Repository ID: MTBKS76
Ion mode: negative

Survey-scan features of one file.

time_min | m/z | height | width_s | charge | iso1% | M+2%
66.30 | 564.333 | 8.4e3 | 341 | - | - | -
66.30 | 978.528 | 3.3e3 | 85 | - | - | -
66.30 | 699.385 | 2.1e3 | 10 | - | - | -
66.45 | 565.336 | 2.6e3 | 258 | - | - | -
66.45 | 1064.628 | 2.1e3 | 40 | - | - | -
66.53 | 520.270 | 5.9e3 | 16 | - | - | -
66.57 | 974.516 | 4.2e3 | 528 | - | - | -
66.57 | 405.269 | 1.8e3 | 47 | - | - | -
66.68 | 756.557 | 6.1e3 | 350 | - | - | -
66.68 | 520.218 | 4.5e3 | 554 | 1 | 26 | -
66.68 | 633.307 | 3.8e3 | 43 | - | - | -
66.68 | 1105.671 | 1.5e3 | 56 | - | - | -
66.68 | 290.944 | 1.5e3 | 101 | - | - | -
66.72 | 936.482 | 6.2e3 | 324 | - | - | -
66.72 | 960.497 | 2.5e3 | 99 | - | - | -
66.72 | 624.080 | 1.6e3 | 40 | - | - | -
66.72 | 1214.685 | 1.5e3 | 43 | - | - | -
66.82 | 207.060 | 7.7e3 | 113 | - | - | -
66.82 | 981.439 | 1.7e3 | 9 | - | - | -
66.86 | 718.233 | 7.8e3 | 13 | 1 | 21 | 54
66.86 | 238.140 | 4.1e3 | 13 | - | - | -
66.86 | 612.256 | 3.6e3 | 13 | - | - | -
66.86 | 696.251 | 3.3e3 | 15 | 1 | 34 | 61
66.86 | 825.393 | 2.1e3 | 13 | - | - | -
66.86 | 534.239 | 1.7e3 | 11 | - | - | -
66.89 | 279.233 | 1.0e4 | 15 | 1 | 22 | -
66.89 | 158.761 | 2.0e3 | 11 | - | - | -
66.89 | 1191.805 | 1.8e3 | 13 | 1 | 81 | -
66.96 | 425.241 | 1.5e3 | 63 | - | - | -
67.16 | 1213.684 | 1.9e3 | 88 | - | - | -
67.20 | 731.547 | 4.7e3 | 363 | - | - | -
67.20 | 571.291 | 3.4e3 | 18 | - | - | -
67.20 | 559.314 | 2.2e3 | 14 | - | - | -
67.24 | 786.534 | 2.3e3 | 119 | - | - | -
67.31 | 644.360 | 1.5e3 | 28 | - | - | -
67.35 | 160.957 | 1.2e4 | 97 | - | - | -
67.35 | 730.543 | 1.0e4 | 472 | - | - | -
67.35 | 822.534 | 6.6e3 | 395 | - | - | -
67.35 | 808.516 | 5.8e3 | 469 | - | - | -
67.35 | 935.486 | 4.5e3 | 238 | - | - | -
67.35 | 976.533 | 3.9e3 | 491 | 1 | 55 | -
67.35 | 957.469 | 3.1e3 | 326 | - | - | -
67.35 | 844.469 | 2.0e3 | 95 | - | - | -
67.35 | 961.501 | 1.6e3 | 27 | - | - | -
67.35 | 911.256 | 1.6e3 | 13 | - | - | -
67.35 | 1137.665 | 1.5e3 | 43 | - | - | -
67.42 | 162.954 | 8.0e3 | 399 | - | - | -
67.42 | 474.212 | 2.0e3 | 204 | - | - | -
67.42 | 790.521 | 1.9e3 | 109 | - | - | -
67.42 | 376.298 | 1.7e3 | 145 | - | - | -
67.54 | 798.533 | 2.6e3 | 166 | - | - | -
67.54 | 827.568 | 2.4e3 | 202 | - | - | -
67.54 | 772.471 | 2.3e3 | 91 | - | - | -
67.54 | 400.277 | 2.0e3 | 192 | - | - | -
67.54 | 370.266 | 2.0e3 | 259 | - | - | -
67.57 | 893.542 | 1.6e3 | 182 | - | - | -
67.65 | 979.480 | 1.9e3 | 68 | - | - | -
67.73 | 1042.651 | 1.8e3 | 23 | - | - | -
67.76 | 630.306 | 3.3e3 | 18 | - | - | -
67.76 | 918.477 | 2.1e3 | 21 | - | - | -
67.76 | 917.476 | 1.9e3 | 9 | - | - | -
67.80 | 736.283 | 3.0e3 | 23 | 1 | 35 | -
67.84 | 502.296 | 1.8e3 | 21 | - | - | -
67.92 | 544.268 | 5.9e3 | 16 | 1 | 30 | -
67.92 | 279.234 | 3.5e3 | 20 | - | - | -
67.92 | 718.233 | 3.2e3 | 16 | 1 | 36 | 75
67.92 | 238.140 | 1.5e3 | 11 | - | - | -
67.96 | 160.957 | 1.1e4 | 47 | - | - | -
67.96 | 850.488 | 4.7e3 | 480 | - | - | -
67.96 | 1320.665 | 2.4e3 | 63 | - | - | -
67.99 | 678.401 | 5.1e3 | 697 | - | - | -
67.99 | 834.554 | 1.6e3 | 31 | - | - | -
68.03 | 934.483 | 8.4e3 | 328 | - | - | -
68.03 | 870.553 | 5.0e3 | 522 | - | - | -
68.03 | 1045.814 | 3.1e3 | 237 | 1 | 36 | -
68.03 | 229.181 | 1.9e3 | 29 | - | - | -
68.07 | 825.553 | 1.2e4 | 566 | 1 | 45 | -
68.07 | 809.520 | 2.7e3 | 266 | - | - | -
68.07 | 851.492 | 2.2e3 | 117 | - | - | -
68.07 | 1063.625 | 2.1e3 | 95 | - | - | -
68.07 | 748.409 | 1.6e3 | 27 | - | - | -
68.07 | 938.482 | 1.6e3 | 75 | - | - | -
68.07 | 164.951 | 1.5e3 | 118 | - | - | -
68.10 | 732.550 | 1.6e3 | 82 | - | - | -
68.10 | 246.845 | 1.6e3 | 57 | - | - | -
68.21 | 313.239 | 3.5e3 | 14 | - | - | -
68.33 | 1107.562 | 2.0e3 | 9 | - | - | -
68.37 | 566.349 | 2.6e3 | 41 | - | - | -
68.44 | 725.394 | 2.2e3 | 27 | - | - | -
68.48 | 956.467 | 5.8e3 | 489 | - | - | -
68.48 | 959.466 | 2.1e3 | 145 | - | - | -
68.52 | 828.581 | 8.5e3 | 549 | 1 | 47 | -
68.52 | 783.504 | 8.4e3 | 478 | 1 | 28 | -
68.52 | 357.257 | 7.5e3 | 478 | 2 | 43 | -
68.52 | 804.571 | 5.2e3 | 400 | - | - | -
68.52 | 943.493 | 4.1e3 | 14 | 1 | 53 | -
68.52 | 238.173 | 4.0e3 | 441 | - | - | -
68.52 | 813.447 | 3.6e3 | 35 | 1 | 38 | 20
68.52 | 650.407 | 3.2e3 | 41 | 1 | 54 | -
68.52 | 937.484 | 3.2e3 | 252 | - | - | -
